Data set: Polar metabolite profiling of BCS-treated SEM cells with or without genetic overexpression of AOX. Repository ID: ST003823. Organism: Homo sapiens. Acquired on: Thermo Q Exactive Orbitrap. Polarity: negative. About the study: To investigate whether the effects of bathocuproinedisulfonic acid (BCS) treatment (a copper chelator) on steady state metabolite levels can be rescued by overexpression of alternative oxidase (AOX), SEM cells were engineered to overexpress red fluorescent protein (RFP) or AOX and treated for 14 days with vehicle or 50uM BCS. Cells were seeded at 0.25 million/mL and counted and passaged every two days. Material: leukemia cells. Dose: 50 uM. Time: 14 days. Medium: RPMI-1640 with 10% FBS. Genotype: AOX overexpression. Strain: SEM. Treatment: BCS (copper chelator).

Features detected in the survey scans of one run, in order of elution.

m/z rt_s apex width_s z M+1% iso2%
223.134 114 2.2e5 7 - - -
110.991 114 1.8e5 6 - - -
395.165 114 1.4e5 5 - - -
551.957 115 4.2e5 10 - - -
199.170 115 1.4e6 12 1 15 -
456.972 115 1.1e6 8 - - -
269.139 115 8.6e5 9 - - -
349.977 115 8.0e5 10 - - -
193.008 115 5.7e5 10 - - -
239.060 115 5.4e5 8 - - -
251.483 115 4.9e5 9 - - -
528.272 115 4.8e5 9 - - -
257.981 115 3.8e5 9 - - -
503.972 115 3.4e5 9 1 35 64
819.562 115 2.7e5 12 - - -
354.101 115 2.7e5 6 - - -
236.484 115 2.5e5 6 - - -
378.808 115 2.2e5 4 - - -
426.986 115 2.1e5 6 - - -
227.997 115 1.9e5 6 - - -
273.477 115 1.6e5 4 - - -
227.165 115 1.6e5 7 - - -
252.481 115 1.6e5 6 - - -
307.155 115 1.4e5 6 - - -
874.621 115 1.4e5 7 - - -
341.004 115 1.1e5 5 - - -
394.965 117 6.4e5 6 1 14 -
458.969 117 4.8e5 9 1 21 -
291.160 117 9.7e4 10 - - -
552.960 117 9.1e4 7 - - -
185.155 117 7.8e5 10 - - -
258.007 117 6.6e5 6 - - -
849.611 117 5.0e5 34 - - -
822.583 117 4.5e5 27 - - -
249.149 117 3.1e5 10 - - -
216.124 117 3.1e5 9 - - -
402.021 117 2.6e5 6 - - -
806.558 117 1.6e5 10 - - -
469.365 117 1.4e5 5 - - -
422.012 117 1.4e5 4 - - -
235.134 117 1.1e5 6 - - -
577.992 117 9.7e4 6 - - -
281.139 117 8.9e4 4 - - -
236.105 117 8.9e4 18 - - -
335.223 117 8.0e4 5 - - -
416.947 117 7.5e4 3 - - -
253.217 117 6.5e4 13 - - -
258.985 117 6.5e4 3 - - -
639.901 118 3.7e5 11 1 36 -
575.995 118 3.1e5 8 - - -
270.142 118 1.2e5 5 - - -
515.990 118 1.2e5 7 - - -
860.616 118 4.0e5 13 1 71 -
172.142 118 3.5e5 10 - - -
211.134 118 2.7e5 10 - - -
765.573 118 2.3e5 10 - - -
213.150 118 2.0e5 12 - - -
499.100 118 1.9e5 9 - - -
277.144 118 1.5e5 24 - - -
717.530 118 1.4e5 10 - - -
243.196 118 1.1e5 8 - - -
251.165 118 1.1e5 12 - - -
229.144 118 9.5e4 7 - - -
894.590 118 8.9e4 7 - - -
259.011 118 8.8e4 4 - - -
283.155 118 7.1e4 4 - - -
506.289 118 6.6e4 4 - - -
270.171 120 1.3e5 7 - - -
255.160 120 1.1e5 7 - - -
464.315 120 6.7e4 7 - - -
251.984 120 6.5e4 7 - - -
294.135 120 6.2e4 6 - - -
226.181 120 5.1e5 9 - - -
253.144 120 3.4e5 7 - - -
376.973 120 2.7e5 9 1 19 -
500.277 120 2.2e5 9 1 32 -
209.155 120 1.7e5 9 - - -
485.084 120 1.1e5 9 1 36 -
477.080 120 9.9e4 9 - - -
828.578 120 8.2e4 9 - - -
183.139 120 7.9e4 12 - - -
282.252 120 7.5e4 6 - - -
500.103 120 7.2e4 7 - - -
307.212 120 6.9e4 6 - - -
376.992 120 6.6e4 3 - - -
386.934 120 6.0e4 7 - - -
332.984 121 2.9e5 9 - - -
395.020 121 7.8e4 8 - - -
302.060 121 7.1e5 15 - - -
138.002 121 2.2e5 9 - - -
347.054 121 2.0e5 16 - - -
480.309 121 1.8e5 9 - - -
155.108 121 1.2e5 25 - - -
227.038 121 9.6e4 6 - - -
776.563 121 8.3e4 19 - - -
873.609 121 7.5e4 12 - - -
832.573 121 7.4e4 9 - - -
262.064 122 2.7e5 7 1 14 28
478.293 122 8.7e4 9 - - -
212.012 123 1.2e6 7 1 9 30
